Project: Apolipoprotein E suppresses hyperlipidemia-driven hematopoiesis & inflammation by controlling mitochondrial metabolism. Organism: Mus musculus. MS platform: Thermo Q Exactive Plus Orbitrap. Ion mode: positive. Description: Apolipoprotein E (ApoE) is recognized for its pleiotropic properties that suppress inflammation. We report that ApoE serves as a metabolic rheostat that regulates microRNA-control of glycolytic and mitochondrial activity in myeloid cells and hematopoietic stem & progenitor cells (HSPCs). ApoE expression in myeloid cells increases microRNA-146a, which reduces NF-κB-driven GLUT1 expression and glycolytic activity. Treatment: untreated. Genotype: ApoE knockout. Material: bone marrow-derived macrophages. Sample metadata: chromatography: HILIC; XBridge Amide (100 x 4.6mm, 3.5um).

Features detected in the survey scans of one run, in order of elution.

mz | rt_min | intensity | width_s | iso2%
138.0580 | 14.99 | 4.9e4 | 50 | -
132.0767 | 14.99 | 3.6e4 | 24 | -
635.1401 | 15.01 | 8.5e5 | 14 | 9
84.0808 | 15.01 | 3.1e5 | 26 | -
148.1098 | 15.01 | 2.3e5 | 21 | -
657.1223 | 15.01 | 1.5e5 | 14 | -
446.1351 | 15.01 | 9.5e4 | 14 | -
652.1162 | 15.01 | 8.7e4 | 14 | -
307.0830 | 15.01 | 8.3e4 | 12 | -
671.0734 | 15.01 | 4.9e4 | 12 | -
473.1345 | 15.01 | 4.3e4 | 10 | -
211.2731 | 15.01 | 3.8e4 | 15 | -
303.0657 | 15.01 | 3.7e4 | 21 | -
319.0607 | 15.01 | 2.9e4 | 9 | -
144.1019 | 15.04 | 6.7e5 | 19 | -
369.2490 | 15.04 | 3.0e5 | 14 | -
669.0776 | 15.04 | 1.1e5 | 12 | -
337.8988 | 15.04 | 8.1e4 | 10 | -
354.9251 | 15.04 | 6.6e4 | 10 | -
84.0573 | 15.04 | 5.8e4 | 22 | -
147.1211 | 15.04 | 4.9e4 | 17 | -
679.1032 | 15.04 | 4.8e4 | 15 | -
695.0762 | 15.04 | 4.6e4 | 14 | -
759.2615 | 15.04 | 4.0e4 | 8 | -
203.1501 | 15.04 | 3.7e4 | 19 | -
432.1792 | 15.04 | 3.2e4 | 64 | -
146.1176 | 15.04 | 3.0e4 | 8 | -
147.1191 | 15.07 | 1.4e5 | 22 | -
286.1071 | 15.07 | 5.3e4 | 26 | -
167.0928 | 15.07 | 3.5e4 | 159 | -
192.2310 | 15.07 | 3.4e4 | 135 | -
199.0842 | 15.07 | 3.2e4 | 12 | -
207.0505 | 15.10 | 7.3e4 | 19 | -
288.1318 | 15.10 | 3.1e4 | 14 | -
265.0092 | 15.10 | 3.0e4 | 24 | -
191.0766 | 15.13 | 1.4e5 | 29 | -
245.0806 | 15.13 | 7.9e4 | 24 | -
229.1031 | 15.13 | 7.4e4 | 29 | -
183.1104 | 15.13 | 5.8e4 | 21 | -
269.1073 | 15.13 | 3.4e4 | 213 | -
105.0387 | 15.13 | 2.9e4 | 157 | -
170.1178 | 15.13 | 2.9e4 | 12 | -
522.9315 | 15.27 | 8.5e4 | 17 | -
631.0799 | 15.27 | 3.0e4 | 9 | -
797.1906 | 15.27 | 2.9e4 | 7 | -
502.0021 | 15.30 | 9.8e5 | 15 | 3
123.0553 | 15.30 | 8.9e5 | 19 | -
775.2095 | 15.30 | 2.3e5 | 10 | 12
484.9752 | 15.30 | 2.0e5 | 15 | -
506.9580 | 15.30 | 1.9e5 | 15 | -
528.9404 | 15.30 | 5.0e4 | 12 | -
547.9723 | 15.30 | 3.7e4 | 12 | -
523.9707 | 15.30 | 3.6e4 | 12 | -
331.1473 | 15.39 | 6.0e4 | 19 | -
544.9144 | 15.39 | 3.4e4 | 15 | -
118.0862 | 15.42 | 1.2e6 | 33 | -
309.1654 | 15.42 | 5.7e5 | 21 | -
376.1010 | 15.42 | 3.0e4 | 26 | -
241.1183 | 15.53 | 2.7e4 | 14 | -
201.9641 | 15.56 | 5.4e4 | 129 | -
147.1195 | 15.56 | 3.5e4 | 24 | -
74.0964 | 15.59 | 6.0e5 | 223 | -
118.0863 | 15.71 | 1.2e6 | 12 | -
175.1440 | 15.71 | 8.7e5 | 23 | -
483.9914 | 15.76 | 2.9e5 | 18 | -
505.9748 | 15.76 | 4.9e4 | 12 | -
142.0264 | 15.79 | 1.2e6 | 11 | -
118.0862 | 15.82 | 1.1e6 | 9 | -
705.0282 | 15.97 | 3.6e4 | 9 | -
118.0862 | 16.00 | 1.2e6 | 7 | -
206.1518 | 16.06 | 2.1e5 | 26 | -
117.1134 | 16.06 | 2.9e4 | 114 | -
523.9977 | 16.09 | 3.1e5 | 19 | -
545.9791 | 16.09 | 5.8e4 | 18 | -
561.9531 | 16.14 | 3.2e4 | 18 | -
298.1870 | 16.26 | 4.6e4 | 26 | -
310.1870 | 16.35 | 4.2e4 | 28 | -
230.1862 | 16.41 | 3.8e4 | 25 | -
262.9816 | 16.44 | 5.8e4 | 51 | -
98.9749 | 16.44 | 2.8e4 | 65 | -
325.1603 | 16.64 | 2.9e5 | 25 | -
627.1995 | 16.76 | 3.5e4 | 11 | -
118.0863 | 16.79 | 1.2e6 | 77 | -
434.8917 | 16.88 | 5.4e4 | 12 | -
127.0727 | 16.94 | 8.1e4 | 9 | -
248.1969 | 16.94 | 7.4e4 | 19 | -
170.8543 | 16.94 | 2.8e4 | 134 | -
262.9781 | 17.02 | 3.5e4 | 26 | -
207.0808 | 17.11 | 3.2e4 | 12 | -
487.2132 | 17.40 | 2.8e4 | 14 | -
828.0873 | 17.64 | 1.6e5 | 9 | -
827.9198 | 17.64 | 1.4e5 | 9 | -
710.0759 | 17.64 | 8.3e4 | 9 | -
709.7894 | 17.64 | 7.7e4 | 10 | -
709.9327 | 17.64 | 6.0e4 | 14 | -
710.2187 | 17.64 | 5.9e4 | 7 | -
345.0972 | 17.64 | 2.7e4 | 73 | -
118.0863 | 17.81 | 1.1e6 | 73 | -
391.6704 | 18.34 | 2.7e4 | 69 | -
293.1049 | 18.71 | 2.8e4 | 26 | -
